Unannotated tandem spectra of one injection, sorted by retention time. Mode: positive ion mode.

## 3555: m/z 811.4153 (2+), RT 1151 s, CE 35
DOMINANT, > 60 % | 736.755
MAJOR, 25–60 % | 680.072
MINOR, 5–25 % | 666.121,681.008,723.090,788.167,793.302,1065.466,1066.551,1164.531,1165.546,1221.499,1222.558
TRACE, ≤ 5 % | 722.271,727.612,738.012,789.052,794.161,801.752,994.498,995.509,1166.571

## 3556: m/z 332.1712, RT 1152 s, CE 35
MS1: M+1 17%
DOMINANT, > 60 % | 258.176
MAJOR, 25–60 % | 144.179,172.160,314.278,315.196
MINOR, 5–25 % | 158.134,301.193
TRACE, ≤ 5 % | 171.204,215.032,240.216,259.263,271.099,276.179,284.132,297.199

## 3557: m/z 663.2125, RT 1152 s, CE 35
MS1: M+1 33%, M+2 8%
DOMINANT, > 60 % | 338.949,500.966
MAJOR, 25–60 % | 321.015
TRACE, ≤ 5 % | 261.009,448.371,451.187,483.005,556.645

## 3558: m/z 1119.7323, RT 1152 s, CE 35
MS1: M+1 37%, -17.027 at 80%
DOMINANT, > 60 % | 1044.977
MAJOR, 25–60 % | 834.328
MINOR, 5–25 % | 958.376,1101.377

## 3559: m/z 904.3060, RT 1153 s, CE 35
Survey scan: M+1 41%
DOMINANT, > 60 % | 749.970,794.393,831.679,855.115
MAJOR, 25–60 % | 516.987,712.512,741.760,862.034,863.160,886.061
MINOR, 5–25 % | 463.050,494.270,501.528,739.189,878.750
TRACE, ≤ 5 % | 527.262

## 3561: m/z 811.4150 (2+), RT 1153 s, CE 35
DOMINANT, > 60 % | 736.642
MAJOR, 25–60 % | 680.109
MINOR, 5–25 % | 665.949,666.658,680.943,723.037,737.500,787.971,788.594,793.743,1065.498,1164.681,1165.621,1221.545,1222.643
TRACE, ≤ 5 % | 722.353,728.163,801.630,994.402,995.420,1066.589,1166.612

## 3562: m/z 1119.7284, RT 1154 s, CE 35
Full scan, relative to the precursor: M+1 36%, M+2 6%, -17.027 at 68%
DOMINANT, > 60 % | 395.084
MAJOR, 25–60 % | 668.246

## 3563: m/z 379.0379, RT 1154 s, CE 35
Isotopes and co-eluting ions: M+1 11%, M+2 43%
DOMINANT, > 60 % | 310.949
MAJOR, 25–60 % | 309.975

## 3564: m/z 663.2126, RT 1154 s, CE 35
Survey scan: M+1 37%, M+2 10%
DOMINANT, > 60 % | 339.152,500.920
MAJOR, 25–60 % | 321.097
MINOR, 5–25 % | 338.369
TRACE, ≤ 5 % | 261.198,290.965,357.085,410.892,422.253,438.995,448.480,451.422,476.127,482.883,534.317,548.480,619.289,620.352,628.705,631.363,632.498,651.233

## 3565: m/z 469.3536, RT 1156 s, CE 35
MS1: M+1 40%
DOMINANT, > 60 % | 390.320,410.087,460.901
MAJOR, 25–60 % | 185.211,304.327,321.149,335.260,388.845,409.029,422.893,428.051,439.314,450.934,452.139
MINOR, 5–25 % | 220.937,237.155,275.967,324.176,342.407,357.156,381.259,395.060

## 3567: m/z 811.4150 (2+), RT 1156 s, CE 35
DOMINANT, > 60 % | 736.654
MAJOR, 25–60 % | 680.098
MINOR, 5–25 % | 665.828,666.466,680.940,722.755,737.467,788.208,789.092,1065.546,1164.510,1165.542,1222.536
TRACE, ≤ 5 % | 723.569,727.839,793.143,793.815,801.693,994.449,1066.527,1166.633,1221.586

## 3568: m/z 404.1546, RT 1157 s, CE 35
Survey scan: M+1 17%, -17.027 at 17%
DOMINANT, > 60 % | 376.264,385.985,388.245
MAJOR, 25–60 % | 225.235,279.849,301.293
MINOR, 5–25 % | 260.257,292.845,317.143,328.220,332.147,358.208,362.032,363.100,372.458
TRACE, ≤ 5 % | 118.951

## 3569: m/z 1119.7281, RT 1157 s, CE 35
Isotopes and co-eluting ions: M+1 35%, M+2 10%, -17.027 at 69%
DOMINANT, > 60 % | 1090.537
MAJOR, 25–60 % | 957.639

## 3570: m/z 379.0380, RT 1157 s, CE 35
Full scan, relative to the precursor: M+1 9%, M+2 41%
DOMINANT, > 60 % | 310.954
MAJOR, 25–60 % | 309.991

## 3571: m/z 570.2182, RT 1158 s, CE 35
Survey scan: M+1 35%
DOMINANT, > 60 % | 541.289,541.958
MINOR, 5–25 % | 483.049,492.020,539.708,542.844,549.177,561.511
TRACE, ≤ 5 % | 244.136,346.125,440.214,475.879,477.352,484.253,506.016,513.315,527.521,532.455,540.319,552.156,553.127,558.659

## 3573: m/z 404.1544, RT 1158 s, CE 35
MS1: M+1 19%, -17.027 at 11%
DOMINANT, > 60 % | 207.037,386.382,387.246
MAJOR, 25–60 % | 174.109,257.056,300.684,361.075,369.343
MINOR, 5–25 % | 203.223,312.092,377.730,402.228

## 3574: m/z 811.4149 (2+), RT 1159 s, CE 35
DOMINANT, > 60 % | 736.641
MAJOR, 25–60 % | 680.452,737.458
MINOR, 5–25 % | 665.840,666.510,679.767,722.371,723.053,788.151,788.980,793.660,801.809,1065.458,1066.431,1164.516,1165.533,1221.578,1222.595
TRACE, ≤ 5 % | 308.161,727.758,994.511,1166.618

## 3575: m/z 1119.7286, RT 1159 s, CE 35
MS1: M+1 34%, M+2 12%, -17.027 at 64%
DOMINANT, > 60 % | 913.522,1087.642
MAJOR, 25–60 % | 640.338,914.724,1008.680
MINOR, 5–25 % | 460.248,971.420,1040.455

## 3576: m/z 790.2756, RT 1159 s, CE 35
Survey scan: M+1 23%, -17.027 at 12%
DOMINANT, > 60 % | 610.553,701.536,746.136,772.906
MAJOR, 25–60 % | 275.048,279.287,309.181,315.306,413.108,527.500,552.524,576.237,627.451,650.564,757.860
MINOR, 5–25 % | 358.433,452.013,470.079,547.209,618.762,643.334,706.414

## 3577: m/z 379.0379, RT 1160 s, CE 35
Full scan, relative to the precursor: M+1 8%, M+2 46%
DOMINANT, > 60 % | 310.966
MAJOR, 25–60 % | 310.029

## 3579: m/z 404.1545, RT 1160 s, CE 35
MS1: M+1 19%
DOMINANT, > 60 % | 195.058,240.148,302.277,342.053,373.201,386.081
MAJOR, 25–60 % | 242.212,247.157,308.349,343.913,346.026,360.096,387.367

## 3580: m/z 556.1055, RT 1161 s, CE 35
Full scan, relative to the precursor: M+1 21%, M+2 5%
DOMINANT, > 60 % | 409.995
TRACE, ≤ 5 % | 162.205,538.368

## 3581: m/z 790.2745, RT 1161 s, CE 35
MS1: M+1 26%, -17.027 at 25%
DOMINANT, > 60 % | 773.142
MAJOR, 25–60 % | 492.435,553.607,591.220,628.434,632.805,706.993,771.464
MINOR, 5–25 % | 304.358,315.105,390.015,512.248,530.453,572.074,574.063,618.740,715.400,740.415,741.389,753.109,758.615,772.125

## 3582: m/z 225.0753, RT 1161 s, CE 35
DOMINANT, > 60 % | 207.122

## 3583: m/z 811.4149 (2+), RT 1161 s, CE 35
DOMINANT, > 60 % | 736.619
MAJOR, 25–60 % | 679.773
MINOR, 5–25 % | 665.789,666.494,680.383,680.989,722.637,737.454,788.084,793.592,801.642,1065.459,1164.526,1165.517,1222.543
TRACE, ≤ 5 % | 308.161,728.131,788.990,792.899,994.409,1066.522,1221.516

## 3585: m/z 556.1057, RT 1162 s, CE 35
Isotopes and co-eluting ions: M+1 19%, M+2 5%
DOMINANT, > 60 % | 410.029
TRACE, ≤ 5 % | 162.133

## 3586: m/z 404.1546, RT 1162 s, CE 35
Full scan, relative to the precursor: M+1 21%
DOMINANT, > 60 % | 225.034,387.000
MAJOR, 25–60 % | 207.086,210.025,249.037,258.239,298.213,317.213,359.130,372.038,379.937,385.382,386.052
MINOR, 5–25 % | 247.079,289.960,342.381,362.061,368.205,369.204,375.335

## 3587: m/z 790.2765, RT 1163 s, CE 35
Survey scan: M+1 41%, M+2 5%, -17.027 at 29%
DOMINANT, > 60 % | 591.145,651.368,768.253,772.558
MAJOR, 25–60 % | 396.449,578.248,661.105,671.122,715.884
MINOR, 5–25 % | 293.119,293.972,426.936,529.475,706.888,742.407,773.243

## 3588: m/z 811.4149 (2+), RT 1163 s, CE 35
DOMINANT, > 60 % | 736.694
MAJOR, 25–60 % | 680.187
MINOR, 5–25 % | 666.176,680.994,722.792,727.974,737.469,788.270,788.982,793.291,801.992,1065.541,1066.584,1164.573,1165.540,1221.601,1222.597
TRACE, ≤ 5 % | 723.524,794.006,994.547,995.466,1166.560

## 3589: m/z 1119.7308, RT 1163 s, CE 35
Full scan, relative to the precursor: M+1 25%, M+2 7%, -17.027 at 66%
DOMINANT, > 60 % | 742.465,883.460
MAJOR, 25–60 % | 552.972,654.354,879.515,1090.093

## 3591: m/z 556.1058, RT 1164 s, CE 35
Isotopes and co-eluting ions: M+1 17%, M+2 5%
DOMINANT, > 60 % | 409.964
TRACE, ≤ 5 % | 162.107

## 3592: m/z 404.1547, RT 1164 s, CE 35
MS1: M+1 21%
DOMINANT, > 60 % | 308.054,372.131,386.138
MAJOR, 25–60 % | 207.104,286.265,345.978,353.943,387.197
MINOR, 5–25 % | 300.204,341.952

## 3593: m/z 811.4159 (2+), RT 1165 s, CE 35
DOMINANT, > 60 % | 736.613
MAJOR, 25–60 % | 680.485
MINOR, 5–25 % | 666.068,679.781,722.322,722.929,737.474,788.164,793.585,801.725,1065.452,1066.483,1164.519,1165.567,1221.579,1222.520
TRACE, ≤ 5 % | 308.111,723.569,727.864,788.935,994.561,1166.545

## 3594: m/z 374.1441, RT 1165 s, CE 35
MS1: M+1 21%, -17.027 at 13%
DOMINANT, > 60 % | 195.121,356.396
MINOR, 5–25 % | 338.971,343.365,357.265
TRACE, ≤ 5 % | 149.033,178.101,196.979,206.926,212.015,238.145,254.882,270.870,278.115,293.006,300.134,310.340,311.087,329.727,344.185,347.935,354.694

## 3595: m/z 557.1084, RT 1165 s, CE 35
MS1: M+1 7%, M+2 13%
DOMINANT, > 60 % | 411.030
MAJOR, 25–60 % | 410.134
MINOR, 5–25 % | 513.828
TRACE, ≤ 5 % | 162.197,163.136,330.846,395.876,404.948,435.065,472.445,492.742,509.152,526.325,531.115,535.326,539.005,540.016,543.696,545.379

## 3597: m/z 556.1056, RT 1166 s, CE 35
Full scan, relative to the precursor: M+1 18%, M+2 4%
DOMINANT, > 60 % | 410.034
MINOR, 5–25 % | 162.027

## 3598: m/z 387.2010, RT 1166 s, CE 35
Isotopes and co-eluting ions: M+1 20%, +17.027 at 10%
DOMINANT, > 60 % | 207.209
MAJOR, 25–60 % | 224.995,368.984
MINOR, 5–25 % | 161.122,189.157,368.308
TRACE, ≤ 5 % | 180.935,250.297,258.203,329.262,341.414,351.044,370.404,372.125

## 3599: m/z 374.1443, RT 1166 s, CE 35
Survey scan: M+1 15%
DOMINANT, > 60 % | 195.122
MINOR, 5–25 % | 177.049,196.862,275.157,308.022,328.273,329.079,331.154,338.070,338.911,351.737,358.022
TRACE, ≤ 5 % | 178.868,187.969,260.772,289.153,290.099,291.205,298.946,313.096,321.168,344.220

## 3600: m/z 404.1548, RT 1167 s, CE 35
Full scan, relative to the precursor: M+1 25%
DOMINANT, > 60 % | 225.065
MINOR, 5–25 % | 310.287,377.142,377.807,385.289,398.795
TRACE, ≤ 5 % | 189.066,344.131

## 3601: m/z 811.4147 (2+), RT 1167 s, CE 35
DOMINANT, > 60 % | 680.286,736.611
MAJOR, 25–60 % | 737.465
MINOR, 5–25 % | 666.082,722.622,728.240,788.214,788.892,793.401,1065.476,1066.588,1164.570,1165.566,1222.584
TRACE, ≤ 5 % | 666.965,681.541,723.495,801.731,994.371,995.414,1166.664,1221.655

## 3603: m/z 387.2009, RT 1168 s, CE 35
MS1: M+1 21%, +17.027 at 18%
DOMINANT, > 60 % | 207.064
MAJOR, 25–60 % | 368.394,369.151
MINOR, 5–25 % | 149.124,189.225,225.160,372.033
TRACE, ≤ 5 % | 123.130,165.081,227.271,245.964,304.809,340.914,343.947,351.030,370.898,372.761,378.062

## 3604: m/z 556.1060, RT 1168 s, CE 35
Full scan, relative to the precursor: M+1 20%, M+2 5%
DOMINANT, > 60 % | 410.088
TRACE, ≤ 5 % | 470.115,505.876,519.126,523.210,532.476,534.560,537.954,538.902,543.190,543.986

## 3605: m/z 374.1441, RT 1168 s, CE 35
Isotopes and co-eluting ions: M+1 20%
DOMINANT, > 60 % | 356.263
MAJOR, 25–60 % | 195.149,360.208
MINOR, 5–25 % | 177.086,220.143,261.076,323.826,328.360,330.003,339.148,341.112,357.168,358.027,364.914
TRACE, ≤ 5 % | 258.009,274.074,284.215,312.954,315.699,342.296,343.072

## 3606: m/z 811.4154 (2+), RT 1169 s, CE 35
DOMINANT, > 60 % | 736.674
MAJOR, 25–60 % | 680.153,737.504
MINOR, 5–25 % | 666.149,681.031,722.766,727.843,788.156,794.058,802.099,1065.482,1066.465,1164.572,1165.565,1222.599
TRACE, ≤ 5 % | 666.931,723.551,788.987,793.267,995.520,1166.583,1221.629

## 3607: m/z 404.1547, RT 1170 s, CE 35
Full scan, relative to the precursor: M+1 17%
DOMINANT, > 60 % | 225.171
MAJOR, 25–60 % | 207.123,315.157
MINOR, 5–25 % | 179.833,192.213,195.206,276.269,303.274,317.001,321.136,330.288,340.954,342.185,349.232,375.437,376.077,386.463,387.240,399.142
TRACE, ≤ 5 % | 259.048,347.036,389.788

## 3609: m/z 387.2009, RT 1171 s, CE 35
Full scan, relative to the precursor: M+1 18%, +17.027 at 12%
DOMINANT, > 60 % | 207.187
MAJOR, 25–60 % | 225.010
MINOR, 5–25 % | 353.894,368.343,369.141,371.924
TRACE, ≤ 5 % | 123.128,147.167,165.079,199.108,245.179,267.307,293.865,310.125,327.381,337.221,340.888,351.193,355.321,356.390,375.853,378.039

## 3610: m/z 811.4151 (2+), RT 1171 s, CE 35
DOMINANT, > 60 % | 736.611
MAJOR, 25–60 % | 679.800
MINOR, 5–25 % | 666.034,680.481,722.609,737.456,788.124,793.428,801.817,1065.550,1164.558,1165.556,1221.560
TRACE, ≤ 5 % | 308.251,723.550,727.755,728.631,789.091,994.434,1066.574,1166.507,1222.588

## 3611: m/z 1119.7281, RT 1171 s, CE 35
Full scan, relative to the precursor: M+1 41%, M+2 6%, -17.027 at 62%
DOMINANT, > 60 % | 966.605,1005.506
MAJOR, 25–60 % | 692.191,739.434,1091.679
MINOR, 5–25 % | 759.267,908.583,944.623,960.641,1054.971

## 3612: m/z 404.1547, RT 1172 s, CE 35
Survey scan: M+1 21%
DOMINANT, > 60 % | 225.189
MAJOR, 25–60 % | 207.058
MINOR, 5–25 % | 164.811,177.228,222.827,241.914,270.867,284.836,294.366,307.114,312.345,351.913,373.018,376.314,386.087,394.708
TRACE, ≤ 5 % | 180.163,215.229,226.145,350.824,360.870,377.006

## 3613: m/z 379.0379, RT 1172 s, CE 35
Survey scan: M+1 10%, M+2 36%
DOMINANT, > 60 % | 310.949
MAJOR, 25–60 % | 309.996

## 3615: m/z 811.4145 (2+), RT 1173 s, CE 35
DOMINANT, > 60 % | 736.645
MAJOR, 25–60 % | 680.114
MINOR, 5–25 % | 666.061,680.995,722.351,723.118,737.501,788.122,789.154,793.189,1065.542,1066.527,1164.586,1165.556,1222.607
TRACE, ≤ 5 % | 727.792,794.060,801.967,994.338,995.550,1166.579,1221.554

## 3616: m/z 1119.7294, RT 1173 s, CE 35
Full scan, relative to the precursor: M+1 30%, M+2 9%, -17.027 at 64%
DOMINANT, > 60 % | 1061.562,1069.223
MAJOR, 25–60 % | 938.732
MINOR, 5–25 % | 835.900,890.798,948.603,958.545,994.661,1012.222,1014.158,1101.127

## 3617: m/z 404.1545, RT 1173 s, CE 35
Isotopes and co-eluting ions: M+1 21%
DOMINANT, > 60 % | 225.049
MAJOR, 25–60 % | 207.219,347.058,386.389
MINOR, 5–25 % | 166.119,180.233,195.115,290.328,313.368,336.132,351.338,371.137,377.454,385.736
TRACE, ≤ 5 % | 329.043,358.036,389.112

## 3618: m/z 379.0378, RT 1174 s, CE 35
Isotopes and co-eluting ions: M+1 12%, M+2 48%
DOMINANT, > 60 % | 310.976
MAJOR, 25–60 % | 309.978

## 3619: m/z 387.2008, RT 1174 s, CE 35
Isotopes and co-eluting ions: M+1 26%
DOMINANT, > 60 % | 207.034,369.253
MAJOR, 25–60 % | 225.064,377.805
MINOR, 5–25 % | 135.073,147.039,179.157,221.277,281.220,298.090,306.012,308.043,321.820,330.994,333.851,341.224,349.808,351.099,354.216,371.182,372.099,373.213

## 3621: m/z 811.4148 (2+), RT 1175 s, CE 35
DOMINANT, > 60 % | 736.320,737.049
MAJOR, 25–60 % | 679.840,680.488
MINOR, 5–25 % | 665.750,666.510,722.745,727.875,737.945,787.789,788.509,793.640,801.742,1065.485,1066.525,1164.559,1165.588,1166.563,1221.663,1222.521
TRACE, ≤ 5 % | 723.590,995.551

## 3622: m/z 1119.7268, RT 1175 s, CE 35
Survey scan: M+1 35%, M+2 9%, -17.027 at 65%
DOMINANT, > 60 % | 705.357,832.734
MAJOR, 25–60 % | 393.142,818.296,910.299,957.141,989.231,1091.839

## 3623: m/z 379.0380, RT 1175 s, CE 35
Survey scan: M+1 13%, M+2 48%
DOMINANT, > 60 % | 310.969
MAJOR, 25–60 % | 310.078

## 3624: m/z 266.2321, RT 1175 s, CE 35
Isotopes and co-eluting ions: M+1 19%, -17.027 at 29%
DOMINANT, > 60 % | 237.988
MAJOR, 25–60 % | 202.055
MINOR, 5–25 % | 165.957,239.019,248.150,249.277,251.057
TRACE, ≤ 5 % | 131.043,138.065,163.214,167.067,174.010,175.071,195.184,211.036,222.928,225.113,236.000,245.861

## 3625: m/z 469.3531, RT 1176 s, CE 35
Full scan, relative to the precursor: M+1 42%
DOMINANT, > 60 % | 394.044,410.020,451.175,459.865
MAJOR, 25–60 % | 353.222,378.391,404.474,455.066
MINOR, 5–25 % | 148.077,169.973,239.894,246.230,249.741,276.879,286.938,352.106,388.167,405.311,414.241,426.409,445.437,452.153

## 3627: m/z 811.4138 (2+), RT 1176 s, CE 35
DOMINANT, > 60 % | 680.104,736.333,737.031
MAJOR, 25–60 % | 788.151
MINOR, 5–25 % | 666.084,680.951,722.706,788.948,793.276,794.097,801.501,1065.508,1066.463,1164.560,1165.531,1166.620,1221.560,1222.594
TRACE, ≤ 5 % | 666.944,727.836,780.475,994.435

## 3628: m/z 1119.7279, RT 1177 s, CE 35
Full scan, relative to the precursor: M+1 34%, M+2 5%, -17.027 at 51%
DOMINANT, > 60 % | 1075.556
MAJOR, 25–60 % | 957.370,1040.054
MINOR, 5–25 % | 810.629,1014.622

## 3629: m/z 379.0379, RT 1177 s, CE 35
DOMINANT, > 60 % | 310.981
MAJOR, 25–60 % | 310.002

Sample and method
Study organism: Brassica oleracea var. capitata
Acquired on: LTQ-FT (Thermo Fisher Scientific)
This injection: organism: Brassica oleracea var. capitata; tissue: leaf; cultivar: Hatukoi
Title: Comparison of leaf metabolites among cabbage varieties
